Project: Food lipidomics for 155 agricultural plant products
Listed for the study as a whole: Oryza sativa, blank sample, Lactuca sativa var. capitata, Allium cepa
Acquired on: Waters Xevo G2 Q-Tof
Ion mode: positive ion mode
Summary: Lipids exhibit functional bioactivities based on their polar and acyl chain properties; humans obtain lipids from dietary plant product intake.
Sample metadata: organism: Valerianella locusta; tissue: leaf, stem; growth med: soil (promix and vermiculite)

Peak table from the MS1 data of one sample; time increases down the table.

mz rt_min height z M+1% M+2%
668.6165 5.44 5.1e4 1 47 -
535.4290 5.44 2.3e4 1 43 -
545.5069 5.44 1.6e4 1 42 -
784.6576 5.44 1.3e4 1 43 15
749.6200 5.44 1.2e4 1 62 -
551.4285 5.44 2.5e3 - - -
976.7412 5.44 2.4e3 1 69 -
1024.7418 5.47 9.9e3 1 76 26
816.6452 5.47 8.9e3 1 54 13
812.6159 5.47 5.8e3 1 52 -
492.4481 5.50 7.7e3 - - -
859.7101 5.50 4.7e3 - - -
893.5422 5.55 2.1e5 1 72 39
800.6152 5.55 2.5e4 1 51 14
892.5397 5.55 2.1e4 - - -
638.5728 5.55 5.5e3 - - -
892.5353 5.58 1.4e4 - - -
873.5759 5.58 2.2e3 - - -
563.5014 5.60 4.7e3 1 28 -
551.4224 5.60 1.7e3 - - -
854.6808 5.63 4.1e4 1 62 -
1575.1797 5.63 5.0e3 1 92 20
1578.1839 5.63 1.6e3 - - -
842.6640 5.65 6.6e4 1 52 15
652.6232 5.65 7.8e3 1 49 -
915.5644 5.65 3.0e3 - - -
682.6334 5.68 3.3e5 1 47 13
1364.2656 5.68 1.4e4 1 89 41
756.5539 5.68 2.9e3 - - -
978.7561 5.68 2.2e3 1 60 -
782.5648 5.68 1.8e3 - - -
1044.7743 5.70 6.1e3 1 63 -
826.6323 5.72 1.0e4 1 51 -
780.5524 5.72 2.4e3 - - -
874.7231 5.72 2.1e3 - - -
664.5893 5.76 8.1e3 1 41 9
1046.7822 5.76 7.4e3 - - -
869.5613 5.78 1.1e4 1 56 -
887.5688 5.78 6.3e3 1 73 -
505.4641 5.78 4.9e3 - - -
903.5669 5.80 1.8e3 1 63 -
1052.7789 5.82 6.3e3 1 68 -
830.6737 5.84 3.2e3 1 60 -
654.6422 5.84 2.7e3 1 60 -
841.6609 5.84 2.1e3 - - -
684.6496 5.86 3.1e4 1 44 10
517.2971 5.86 3.9e3 1 49 109
696.6485 5.91 8.1e4 1 48 13
666.6383 5.91 6.6e4 1 47 11
798.6393 5.91 1.3e4 1 54 -
857.7030 5.94 4.7e4 1 34 8
1046.7902 5.94 1.8e4 1 67 -
868.6784 5.94 1.0e4 1 52 -
397.3819 5.94 2.6e3 - - -
1002.7646 5.94 2.4e3 - - -
818.6824 5.98 2.2e3 - - -
828.6475 6.01 3.5e4 1 47 20
519.4775 6.01 3.1e4 1 42 -
747.6080 6.01 1.9e4 1 56 -
782.6453 6.01 1.6e4 1 61 -
871.5731 6.07 1.4e6 1 58 18
872.4602 6.07 1.5e4 - - -
872.6670 6.07 1.3e4 - - -
873.9085 6.07 2.3e3 - - -
668.6550 6.09 1.1e4 1 43 -
749.6158 6.09 3.5e3 - - -
1022.7894 6.14 1.4e4 1 39 27
569.4332 6.14 9.1e3 1 28 3
568.4255 6.14 3.8e3 - - -
710.6645 6.18 9.8e4 1 53 12
832.7011 6.18 5.0e4 1 57 17
782.6428 6.18 2.5e4 1 55 18
397.3817 6.18 7.7e3 1 24 -
857.6893 6.18 2.2e3 - - -
1048.8046 6.22 1.2e4 - - -
768.6640 6.22 1.9e3 - - -
870.6952 6.27 1.3e4 - - -
858.7145 6.27 6.8e3 - - -
894.5491 6.29 2.0e3 - - -
1030.7907 6.31 2.3e3 - - -
712.6820 6.34 5.7e3 1 49 -
1460.9539 6.34 3.2e3 1 72 -
546.5240 6.40 4.1e4 1 38 7
268.2279 6.40 4.0e4 1 17 -
553.4392 6.40 3.1e4 1 41 7
529.4971 6.40 2.7e4 1 42 9
694.6698 6.40 8.8e3 1 45 -
1024.8009 6.40 7.5e3 1 68 -
296.3320 6.40 4.5e3 - - -
642.6183 6.40 3.0e3 - - -
725.6919 6.40 1.7e3 - - -
552.4323 6.43 1.1e4 - - -
706.6353 6.49 2.1e3 - - -
782.6415 6.51 5.4e3 1 56 44
780.6285 6.51 4.3e3 - - -
694.6312 6.53 7.1e3 1 50 -
784.6545 6.54 2.0e3 1 54 17
547.5085 6.57 3.7e3 1 48 -
1462.9721 6.59 3.5e3 - - -
696.6823 6.59 1.9e3 1 46 -
871.6958 6.59 2.1e3 - - -
1463.9718 6.62 2.3e3 - - -
860.7249 6.63 2.2e3 - - -
738.6960 6.64 4.7e3 1 40 10
904.7015 6.67 1.3e4 1 64 21
720.6495 6.72 3.3e3 1 47 -
862.6882 6.77 3.2e4 1 60 22
903.7145 6.77 2.7e3 - - -
904.7167 6.77 2.7e3 - - -
708.6476 6.77 1.7e3 1 50 -
749.6218 6.79 2.3e3 1 62 -
1465.9801 6.85 1.7e3 1 52 -
922.6813 6.86 2.2e3 1 59 36
864.6280 6.87 2.9e4 1 68 25
1464.9864 6.90 2.0e3 - - -
867.6398 6.90 1.8e3 - - -
906.7171 6.94 1.3e4 1 61 20
947.7454 6.94 1.8e3 - - -
876.7060 6.96 4.4e3 1 60 21
1466.0034 6.96 2.2e3 - - -
888.7113 6.97 2.7e3 1 60 28
722.6672 7.00 4.7e3 1 48 13
766.6501 7.02 1.6e4 1 53 -
855.5211 7.02 5.6e3 1 51 -
857.5239 7.03 6.3e3 1 37 -
749.6194 7.03 2.9e3 - - -
1030.8330 7.03 1.7e3 1 56 -
864.7087 7.05 2.8e4 1 59 20
941.6545 7.05 1.1e4 1 68 25
591.6068 7.05 6.8e3 1 36 -
748.6137 7.05 3.1e3 - - -
905.7355 7.05 2.1e3 - - -
1016.8453 7.07 8.2e3 1 89 -
906.7378 7.07 2.4e3 - - -
812.6552 7.08 5.0e3 - - -
888.7664 7.08 3.9e3 1 77 -
698.5882 7.10 1.8e4 1 57 -
787.4545 7.10 2.6e3 - - -
789.4553 7.10 2.4e3 - - -
768.6660 7.12 1.2e4 1 50 -
859.5346 7.12 4.4e3 - - -
1467.0119 7.12 2.2e3 1 54 33
859.5438 7.14 4.1e3 - - -
895.6823 7.14 4.0e3 1 64 18
751.6361 7.14 2.8e3 1 37 -
750.6292 7.14 2.7e3 - - -
890.7242 7.16 2.3e5 1 64 22
931.7522 7.16 1.6e4 1 73 30
911.6632 7.16 2.4e3 - - -
1130.8815 7.16 1.9e3 1 56 -
595.4842 7.18 3.0e3 - - -
882.7245 7.19 3.8e3 1 55 -
908.7341 7.20 4.2e3 1 58 20
852.7158 7.20 2.2e3 1 81 26
594.4792 7.22 5.1e3 - - -
852.7052 7.22 2.7e3 1 68 22
878.7234 7.23 5.6e3 1 45 20
535.4288 7.24 1.1e4 - - -
840.7073 7.29 1.3e4 1 55 22
1016.8455 7.31 2.7e3 - - -
866.7235 7.34 2.6e4 1 57 18
907.7487 7.34 2.2e3 1 75 -
893.5494 7.40 2.1e3 - - -
892.7386 7.43 3.2e5 1 62 21
934.7706 7.43 1.6e4 1 32 9
897.6981 7.43 3.9e3 - - -
913.6691 7.43 2.0e3 - - -
854.7237 7.45 1.3e4 1 67 18
916.7976 7.52 6.6e3 1 51 -
619.6370 7.52 2.0e3 - - -
919.7663 7.52 2.0e3 - - -
880.7428 7.53 5.0e3 - - -
537.4427 7.55 9.4e4 1 40 10
842.7226 7.55 1.0e4 - - -
1181.7886 7.55 2.8e3 1 50 -
1060.9176 7.55 1.9e3 - - -
1182.7861 7.55 1.8e3 - - -
844.7299 7.55 1.7e3 - - -
536.4364 7.57 8.6e4 - - -
535.4288 7.57 2.2e4 - - -
553.4399 7.57 1.1e4 1 40 -
595.4743 7.57 3.3e3 - - -
445.3798 7.57 2.0e3 1 36 -
177.1636 7.57 1.8e3 - - -
581.4346 7.59 1.8e4 1 49 -
203.1794 7.59 1.9e3 - - -
909.7667 7.63 1.3e4 - - -
868.7383 7.66 1.8e5 1 60 20
911.7582 7.66 1.7e3 - - -
894.7532 7.68 2.1e5 1 60 21
935.7814 7.68 1.3e4 - - -
937.7898 7.68 3.7e3 1 43 -
899.7162 7.68 2.7e3 - - -
856.7322 7.74 8.9e3 1 64 -
971.5841 7.74 4.3e3 - - -
880.7112 7.77 1.3e5 1 66 27
863.6845 7.77 1.8e4 1 61 23
922.7448 7.77 9.9e3 - - -
197.0814 7.77 9.3e3 - - -
920.7623 7.77 4.5e3 - - -
766.5331 7.80 5.6e3 - - -
923.7645 7.80 2.2e3 1 48 -
766.6441 7.84 7.2e5 1 57 17
749.6186 7.84 2.0e4 1 67 20
855.5151 7.84 1.9e4 1 52 102
771.6000 7.84 8.2e3 - - -
844.7394 7.84 4.6e3 1 60 18
151.0772 7.84 2.7e3 - - -
1022.8833 7.87 6.4e3 - - -
870.7497 7.92 1.6e5 1 62 20
911.7780 7.92 1.1e4 1 75 -
1036.8658 7.92 2.6e3 1 50 40
899.7770 7.95 4.0e3 1 11 -
896.7681 7.97 6.7e4 1 63 21
938.8036 7.97 3.9e3 - - -
901.7264 7.97 1.9e3 - - -
832.7358 7.98 3.1e3 1 37 -
858.7528 8.00 3.0e3 1 72 -
1018.8683 8.00 2.4e3 - - -
1016.8424 8.03 1.2e4 1 64 23
604.5995 8.03 6.1e3 1 41 9
587.5743 8.03 1.8e3 1 43 -
1058.8755 8.03 1.7e3 1 40 -
658.6133 8.06 1.6e3 - - -
922.7845 8.06 4.3e3 1 66 -
923.7831 8.07 2.6e3 - - -
796.7182 8.11 1.7e3 1 54 -
682.6497 8.12 6.7e3 - - -
884.7700 8.12 4.4e3 1 64 29
822.7331 8.12 6.6e3 1 58 -
910.7826 8.12 2.5e3 - - -
391.2796 8.15 1.8e3 - - -
846.7525 8.17 3.5e4 1 62 18
887.7804 8.17 3.1e3 1 81 -
872.7671 8.21 6.5e4 1 62 19
913.7923 8.21 4.5e3 1 79 38
877.7238 8.21 2.5e3 - - -
834.7534 8.23 1.7e3 - - -
872.5693 8.29 1.7e3 - - -
939.8088 8.32 1.8e3 1 93 -
898.7846 8.33 1.6e4 1 58 19
672.6251 8.34 2.3e3 - - -
812.7252 8.37 9.3e3 1 60 20
924.7983 8.37 2.7e3 - - -
606.6144 8.37 1.7e3 1 35 -
860.7639 8.38 1.8e3 1 51 13
545.5046 8.39 2.1e3 1 37 -
822.7520 8.39 2.6e3 1 50 -
886.7840 8.42 1.9e3 - - -
948.7874 8.44 1.7e3 - - -
848.7689 8.47 2.2e4 1 50 22
924.8020 8.50 1.0e4 1 72 -
874.7834 8.52 1.7e4 1 58 18
686.6436 8.54 3.9e3 1 37 -
834.7150 8.57 3.9e3 1 63 -
824.7504 8.57 2.6e3 1 57 19
1000.8484 8.58 1.3e4 1 72 25
994.8607 8.58 3.5e3 1 58 26
1042.8698 8.59 1.7e3 - - -
1014.8271 8.61 2.4e4 1 75 31
1055.8551 8.61 3.1e3 1 80 -
900.7993 8.62 7.6e3 1 58 -
395.3672 8.63 2.3e3 - - -
747.6072 8.63 1.8e3 1 45 -
690.6165 8.64 4.2e3 1 47 -
409.3818 8.69 5.4e3 1 34 -
704.6329 8.70 6.3e3 1 47 -
938.8146 8.72 3.3e3 1 47 -
705.6320 8.72 3.1e3 - - -
871.5692 8.73 2.5e3 - - -
824.7744 8.75 2.4e3 1 55 34
705.6407 8.75 1.8e3 - - -
596.6293 8.75 1.7e3 - - -
678.6220 8.75 2.2e3 - - -
871.5789 8.77 2.3e3 - - -
383.3677 8.77 1.9e3 - - -
926.8133 8.79 1.2e4 1 66 22
678.6152 8.79 2.8e3 - - -
718.6469 8.80 7.0e3 - - -
850.7832 8.80 4.2e3 - - -
423.3971 8.81 4.8e3 1 41 -
852.7794 8.82 5.2e3 1 57 21
719.6522 8.82 4.4e3 - - -
851.7868 8.82 2.6e3 - - -
1022.8883 8.83 2.0e3 1 78 28
704.6255 8.83 2.6e3 - - -
876.8000 8.85 8.4e3 1 62 -
704.6339 8.85 3.1e3 - - -
871.5675 8.85 2.4e3 - - -
878.8194 8.85 1.9e3 - - -
836.7312 8.87 1.9e3 - - -
719.6483 8.90 3.2e3 1 26 -
878.8003 8.91 2.1e3 1 39 -
902.8162 8.92 5.3e3 1 53 -
692.6318 8.96 3.2e4 1 48 14
397.3819 8.96 1.7e4 1 31 -
952.8316 8.96 6.6e3 1 73 22
395.3682 8.98 1.7e3 1 17 -
1368.2303 8.98 1.6e3 1 33 -
941.8376 9.04 1.7e3 1 30 -
871.5741 9.05 2.2e3 1 68 -
880.7896 9.05 4.6e3 1 53 -
1022.8883 9.05 6.2e3 1 81 25
706.6452 9.05 1.8e3 - - -
903.8187 9.07 3.4e3 1 33 -
706.6524 9.08 1.6e3 - - -
902.8147 9.09 5.0e3 - - -
928.8319 9.10 4.9e3 1 71 25
869.8097 9.13 2.6e3 1 57 33
833.7207 9.13 1.7e3 - - -
828.7779 9.14 1.9e4 1 61 24
871.5900 9.14 1.8e3 - - -
978.8703 9.16 2.4e3 1 74 28
423.3966 9.20 2.5e3 - - -
720.6645 9.20 2.4e3 - - -
993.8436 9.21 4.8e3 1 52 -
871.5690 9.22 2.1e3 - - -
992.8416 9.22 6.5e3 - - -
971.6582 9.24 1.9e3 - - -
921.8234 9.24 1.8e3 - - -
880.7887 9.26 2.0e4 1 64 21
954.8457 9.26 6.8e3 1 86 19
921.8162 9.27 2.1e3 1 83 35
969.6590 9.27 1.7e3 1 63 -
694.6466 9.36 1.5e4 1 53 14
397.3806 9.36 1.3e4 1 32 5
818.7715 9.36 5.7e3 1 72 -
904.8313 9.39 3.1e3 1 49 21
981.8638 9.44 4.3e3 1 51 7
980.8610 9.45 5.7e3 - - -
830.7930 9.48 2.9e3 1 41 28
871.5729 9.49 1.9e3 - - -
818.7668 9.50 2.9e3 - - -
545.5081 9.50 2.1e3 - - -
931.8520 9.54 2.2e3 - - -
930.8462 9.56 3.7e3 - - -
931.8418 9.57 2.3e3 - - -
957.8636 9.57 2.1e3 - - -
956.8589 9.59 2.5e3 - - -
1047.9237 9.59 1.7e3 - - -
1006.8912 9.60 9.4e3 1 84 31
1048.9235 9.60 1.8e3 - - -
856.8078 9.63 1.1e4 1 61 26
871.5666 9.63 2.3e3 - - -
1061.9022 9.68 5.1e3 1 85 -
1020.8734 9.69 2.5e4 1 79 29
747.6021 9.70 1.9e3 1 64 -
982.8795 9.75 4.1e3 1 62 19
806.7906 9.81 2.9e3 1 75 -
397.3817 9.86 2.3e3 1 30 -
932.8635 9.88 2.3e3 1 84 25
870.8222 9.88 1.9e3 - - -
858.8084 9.91 3.7e3 1 61 17
859.8030 9.92 2.3e3 1 28 -
859.8198 9.94 1.8e3 - - -
391.2822 9.96 2.2e3 - - -
871.5745 9.97 1.9e3 - - -
1059.0003 10.06 2.8e3 1 69 27
884.8429 10.12 2.5e4 1 67 22
925.8717 10.13 2.9e3 1 75 -
391.2832 10.23 1.7e3 - - -
835.8292 10.30 2.4e3 - - -
834.8286 10.34 3.6e3 - - -
899.8610 10.37 2.7e3 - - -
898.8585 10.38 4.5e3 - - -
886.8412 10.44 4.8e3 1 69 25
886.8596 10.46 3.0e3 - - -
871.5773 10.46 2.1e3 1 55 -
1125.0486 10.55 3.2e3 1 81 -
871.5725 10.55 1.9e3 - - -
912.8748 10.64 4.4e3 1 76 -
1128.0578 10.67 4.2e3 1 37 -
1217.9361 10.70 1.7e3 1 75 -
1127.0647 10.71 6.3e3 1 82 -
862.8581 10.83 8.8e3 1 57 20
871.5713 10.84 1.9e3 - - -
391.2824 11.04 2.3e3 1 22 -
1194.1151 11.20 2.2e3 - - -
1193.1070 11.23 2.3e3 - - -
1195.1279 11.40 2.7e3 1 83 -
391.2843 11.54 1.8e3 - - -
391.2834 11.90 1.9e3 1 33 -
391.2830 12.28 1.7e3 - - -
391.2813 12.50 1.7e3 - - -
146.9809 13.35 1.8e3 - - -
144.9818 13.39 3.9e3 - - -
146.9780 13.54 1.7e3 - - -
144.9840 13.57 3.2e3 - - -
